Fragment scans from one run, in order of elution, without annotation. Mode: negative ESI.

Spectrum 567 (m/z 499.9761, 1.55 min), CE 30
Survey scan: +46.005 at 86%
464.001; 1000 / 445.990; 410 /
368.035; 99 / 362.048; 209 /
346.054; 379 / 344.036; 155 /
333.828; 93 / 312.952; 475 /
180.907; 180 / 134.047; 187 /
114.055; 150 / 92.927; 129 /
78.957; 331 / 69.993; 478

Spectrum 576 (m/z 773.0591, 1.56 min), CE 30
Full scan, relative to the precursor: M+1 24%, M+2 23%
469.984; 285 / 448.006; 129 /
426.022; 217 / 404.016; 75 /
346.054; 1000 / 334.930; 132 /
328.044; 61 / 312.952; 152 /
238.912; 57 / 211.002; 54 /
158.925; 81 / 134.047; 620 /
96.968; 85 / 78.957; 326

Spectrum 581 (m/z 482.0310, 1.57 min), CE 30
402.009; 110 / 384.983; 80 /
383.998; 191 / 368.041; 381 /
346.054; 560 / 272.957; 89 /
238.891; 61 / 228.951; 56 /
211.002; 195 / 176.935; 128 /
158.925; 1000 / 134.047; 309 /
96.968; 104 / 78.957; 339

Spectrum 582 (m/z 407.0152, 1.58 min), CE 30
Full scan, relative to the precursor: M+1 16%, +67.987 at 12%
348.059; 88 / 347.057; 239 /
346.054; 1000 / 211.002; 82 /
134.046; 87 / 96.968; 231 /
78.957; 712

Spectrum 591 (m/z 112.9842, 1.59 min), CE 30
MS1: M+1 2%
112.985; 55 / 68.994; 1000

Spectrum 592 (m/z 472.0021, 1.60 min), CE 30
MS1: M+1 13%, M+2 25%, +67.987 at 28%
404.012; 64 / 368.041; 240 /
347.058; 49 / 346.053; 1000 /
290.943; 95 / 232.982; 42 /
218.922; 132 / 211.002; 126 /
192.004; 76 / 176.910; 73 /
136.917; 64 / 134.046; 233 /
96.968; 81 / 78.957; 241

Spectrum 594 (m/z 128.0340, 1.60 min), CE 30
128.034; 1000 / 84.840; 285 /
82.573; 283 / 80.360; 259 /
56.112; 250

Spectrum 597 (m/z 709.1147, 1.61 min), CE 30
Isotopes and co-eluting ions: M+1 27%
363.050; 48 / 362.048; 1000 /
346.053; 114 / 211.000; 192 /
96.968; 60 / 78.957; 750 /
69.914; 107

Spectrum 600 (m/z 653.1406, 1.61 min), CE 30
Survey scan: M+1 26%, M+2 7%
347.058; 68 / 346.054; 1000 /
306.078; 61 / 211.002; 60 /
96.968; 156 / 78.957; 492

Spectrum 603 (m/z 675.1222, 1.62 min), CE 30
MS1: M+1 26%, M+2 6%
346.055; 172 / 329.060; 70 /
328.061; 1000 / 306.076; 62 /
294.072; 108 / 253.024; 58 /
78.957; 91

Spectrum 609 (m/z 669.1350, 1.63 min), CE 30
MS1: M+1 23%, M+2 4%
363.050; 74 / 362.048; 1000 /
285.015; 56 / 210.999; 209 /
78.957; 809

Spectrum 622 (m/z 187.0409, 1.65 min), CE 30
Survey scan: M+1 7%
187.041; 1000 / 115.019; 150 /
114.023; 25 / 96.968; 17 /
71.012; 12

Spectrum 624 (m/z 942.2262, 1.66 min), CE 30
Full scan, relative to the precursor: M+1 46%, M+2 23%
329.061; 68 / 328.061; 1000 /
306.078; 89

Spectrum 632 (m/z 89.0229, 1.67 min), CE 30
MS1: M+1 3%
89.023; 1000 / 87.007; 26 /
71.012; 30

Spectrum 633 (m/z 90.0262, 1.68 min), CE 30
90.026; 1000 / 87.007; 243 /
71.012; 381

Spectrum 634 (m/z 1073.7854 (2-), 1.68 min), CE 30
307.081; 89 / 306.078; 1000 /
288.066; 50 / 272.087; 137 /
254.078; 77 / 160.006; 47

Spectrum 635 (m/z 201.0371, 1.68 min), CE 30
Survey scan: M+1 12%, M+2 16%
89.023; 1000

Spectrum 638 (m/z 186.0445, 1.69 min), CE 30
186.045; 1000 / 115.019; 349 /
114.023; 156 / 96.968; 68 /
71.012; 35

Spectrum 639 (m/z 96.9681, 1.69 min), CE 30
78.957; 1000

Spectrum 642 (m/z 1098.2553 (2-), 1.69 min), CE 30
541.055; 130 / 540.055; 1000 /
328.043; 62 / 307.082; 52 /
306.079; 632 / 288.067; 58 /
272.088; 131 / 254.077; 83 /
210.086; 41 / 179.045; 52 /
160.007; 60

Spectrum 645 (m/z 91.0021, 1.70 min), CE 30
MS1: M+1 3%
89.011; 513 / 72.020; 1000 /
59.934; 491

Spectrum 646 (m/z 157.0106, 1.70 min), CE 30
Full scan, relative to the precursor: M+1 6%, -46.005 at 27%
89.023; 1000

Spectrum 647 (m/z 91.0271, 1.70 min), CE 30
91.027; 1000 / 89.011; 16 /
88.011; 42 / 73.016; 26 /
72.016; 45

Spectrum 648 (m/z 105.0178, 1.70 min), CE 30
105.018; 1000 / 82.903; 56 /
75.007; 84 / 72.992; 537 /
59.012; 135

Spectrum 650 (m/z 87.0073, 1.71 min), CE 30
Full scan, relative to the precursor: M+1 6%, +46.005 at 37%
87.007; 1000 / 71.251; 209 /
59.012; 78 / 58.884; 76

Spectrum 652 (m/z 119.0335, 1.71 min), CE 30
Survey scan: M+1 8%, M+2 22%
119.034; 1000 / 105.902; 160 /
87.007; 231 / 79.998; 144 /
73.028; 482 / 71.013; 273

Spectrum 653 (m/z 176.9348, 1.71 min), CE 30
176.935; 516 / 158.925; 388 /
146.026; 42 / 143.044; 49 /
101.004; 77 / 78.957; 1000

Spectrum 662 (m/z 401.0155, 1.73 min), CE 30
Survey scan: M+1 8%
401.017; 352 / 383.008; 293 /
328.061; 42 / 303.039; 60 /
274.975; 380 / 256.963; 336 /
176.995; 149 / 158.925; 1000 /
125.035; 78 / 96.968; 209 /
78.957; 922

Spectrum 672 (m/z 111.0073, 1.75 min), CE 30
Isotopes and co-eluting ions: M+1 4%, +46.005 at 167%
111.007; 1000 / 75.840; 66 /
67.017; 558 / 57.096; 73 /
55.092; 69

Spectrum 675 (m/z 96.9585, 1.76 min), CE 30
96.958; 318 / 78.957; 1000

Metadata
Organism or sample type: Homo sapiens
Mass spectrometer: Agilent 6545 QTOF
Study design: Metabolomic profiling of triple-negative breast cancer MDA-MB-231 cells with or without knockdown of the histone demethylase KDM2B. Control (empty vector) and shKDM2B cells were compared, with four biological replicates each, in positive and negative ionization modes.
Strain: MDA-MB-231
Genotype: control (empty vector)
Material: breast cancer cells
Extract: 80% methanol
Run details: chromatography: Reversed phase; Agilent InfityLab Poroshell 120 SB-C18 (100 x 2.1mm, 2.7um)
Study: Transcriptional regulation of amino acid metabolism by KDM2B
